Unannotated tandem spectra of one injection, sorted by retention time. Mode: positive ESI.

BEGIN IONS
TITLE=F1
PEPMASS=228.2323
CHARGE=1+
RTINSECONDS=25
228.2324 100
75.6972 2
END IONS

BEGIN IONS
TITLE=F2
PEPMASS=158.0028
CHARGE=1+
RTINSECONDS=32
125.0024 100
106.9919 62
97.0076 40
78.9972 16
112.9666 4
128.9505 2
117.9593 2
158.0028 2
126.0058 2
148.0184 1
96.9720 1
111.9682 1
135.9452 1
130.0077 1
END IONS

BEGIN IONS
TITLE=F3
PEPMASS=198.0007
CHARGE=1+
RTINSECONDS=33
125.0026 100
174.9850 99
158.0030 50
106.9920 49
198.0009 34
176.0134 29
97.0077 16
156.9745 7
175.9849 7
78.9972 5
179.9905 5
115.9642 2
84.9599 2
148.0185 2
END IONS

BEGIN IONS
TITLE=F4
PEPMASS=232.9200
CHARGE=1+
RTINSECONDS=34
210.9506 100
192.9774 77
194.9438 76
84.9598 68
176.9332 59
232.9230 55
228.9612 39
204.9283 27
222.9388 27
195.9447 17
208.9551 15
177.9338 11
210.9850 11
102.9703 10
END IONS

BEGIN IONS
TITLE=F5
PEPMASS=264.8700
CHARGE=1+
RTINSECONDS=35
218.9839 100
219.9850 37
260.9247 32
216.9353 26
242.9144 19
226.8941 15
198.9243 14
200.9730 13
208.8834 11
196.9617 10
232.9299 10
84.9599 10
190.9889 9
242.0002 8
END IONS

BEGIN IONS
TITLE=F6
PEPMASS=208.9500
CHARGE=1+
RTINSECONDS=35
90.9768 100
190.9443 62
168.0085 44
123.9737 39
152.9651 39
192.1014 35
170.9757 32
168.9671 24
84.9598 23
185.9707 21
186.9777 19
187.0184 18
134.9547 17
151.0389 16
END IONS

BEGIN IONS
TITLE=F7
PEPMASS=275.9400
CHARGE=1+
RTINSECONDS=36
224.9272 100
252.9209 54
90.9767 52
253.8810 35
140.9717 18
197.8904 16
234.9239 15
225.9136 13
84.9597 13
215.9020 11
208.9128 9
253.9325 9
252.8837 8
235.9236 6
END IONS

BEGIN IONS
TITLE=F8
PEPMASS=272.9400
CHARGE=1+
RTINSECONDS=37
138.0914 100
156.1021 23
255.1516 12
215.0529 12
250.8871 11
208.9550 8
226.1096 8
80.9481 8
272.9422 7
256.1335 7
240.1259 6
106.0653 6
222.8929 5
244.9485 5
END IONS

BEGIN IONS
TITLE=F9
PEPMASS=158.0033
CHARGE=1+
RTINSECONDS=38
125.0025 100
106.9920 46
97.0077 40
78.9972 10
148.0185 2
158.0030 2
126.0059 2
130.0078 1
END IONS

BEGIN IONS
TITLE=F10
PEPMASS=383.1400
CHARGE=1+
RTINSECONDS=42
366.1202 100
383.1428 51
320.1158 45
365.1347 44
367.1027 44
348.1089 41
338.1258 34
349.0942 29
365.0911 29
347.1161 29
302.1037 29
187.0760 26
301.1077 25
337.0963 24
END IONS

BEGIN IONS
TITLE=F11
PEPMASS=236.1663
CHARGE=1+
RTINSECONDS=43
222.9612 100
236.1646 64
178.9712 47
194.9660 20
139.0422 10
137.0391 9
212.9441 8
219.1494 8
218.1185 7
219.1147 7
204.1408 6
84.9598 6
165.0335 6
177.0911 5
END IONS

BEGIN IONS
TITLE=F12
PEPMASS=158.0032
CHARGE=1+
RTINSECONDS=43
125.0025 100
106.9919 47
97.0076 39
78.9972 11
136.0349 2
122.0192 2
148.0185 2
84.9598 2
158.0029 2
126.0059 2
130.0078 1
120.0237 1
END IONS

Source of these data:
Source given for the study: environmental samples
MS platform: Q Exactive
Preparation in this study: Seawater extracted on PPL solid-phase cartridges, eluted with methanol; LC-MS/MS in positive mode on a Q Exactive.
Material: seawater dissolved organic matter
Extract: PPL solid-phase extraction
Method: positive mode
Data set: Marine DOM Hawaii K-Bay Survey
Tags: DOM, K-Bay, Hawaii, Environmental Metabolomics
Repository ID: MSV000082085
